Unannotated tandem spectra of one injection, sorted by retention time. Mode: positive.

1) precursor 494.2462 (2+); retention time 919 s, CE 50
strong (>30%): 129.1024 228.4019 228.4345
medium (5-30%): 186.1231 365.6971 425.8833 432.2223 730.3820

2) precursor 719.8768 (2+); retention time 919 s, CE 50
strong (>30%): 228.4012 228.4337
medium (5-30%): 208.3496 341.4852 505.2882

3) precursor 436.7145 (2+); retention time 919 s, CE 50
strong (>30%): 92.5726 120.9228 127.5915 204.0268 228.4290 501.2029 527.0579 629.2659

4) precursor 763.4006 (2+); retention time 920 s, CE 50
strong (>30%): 228.4097 228.4400
medium (5-30%): 168.4551 185.0873 400.5215

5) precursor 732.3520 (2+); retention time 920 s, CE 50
strong (>30%): 228.4068 582.2987 732.3491
medium (5-30%): 158.6568 171.0773 197.1038 231.3725 244.8394 268.1297 458.7598 683.3534

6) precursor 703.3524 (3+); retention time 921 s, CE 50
strong (>30%): 228.4101 703.3550
medium (5-30%): 163.4804 171.0754 183.0756 227.6658 364.1483 448.4084 719.2793 728.2300 875.9360 1277.8573

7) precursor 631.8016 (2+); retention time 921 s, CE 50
strong (>30%): 228.3970 228.4289
medium (5-30%): 361.1749 408.9483

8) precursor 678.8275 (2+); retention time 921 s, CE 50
strong (>30%): 172.9531 228.4301 381.0670 745.1741 1134.8827

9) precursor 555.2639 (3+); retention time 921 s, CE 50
strong (>30%): 228.4173
medium (5-30%): 354.5340 413.1610 419.8874 540.8019

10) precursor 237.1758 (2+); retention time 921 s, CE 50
strong (>30%): 60.1768 72.0809 72.9577 84.0807 95.8612 110.0717 228.4108
medium (5-30%): 64.9823

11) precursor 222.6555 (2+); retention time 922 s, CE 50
strong (>30%): 70.0649 86.0965 228.4003 228.4324
medium (5-30%): 52.8409 60.0554 88.2945 94.4998 102.9439 112.0881 170.4511 175.1192 180.7611 188.2668 314.1956

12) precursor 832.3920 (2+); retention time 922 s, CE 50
strong (>30%): 228.4178 832.3981
medium (5-30%): 326.4655 338.0323 921.8792

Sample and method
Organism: Escherichia coli
Instrument: Thermo Orbitrap Exploris 240
Dose: 4x MIC
Strain: clinical isolate
Time: 4 h
Material: culture supernatant
Dataset: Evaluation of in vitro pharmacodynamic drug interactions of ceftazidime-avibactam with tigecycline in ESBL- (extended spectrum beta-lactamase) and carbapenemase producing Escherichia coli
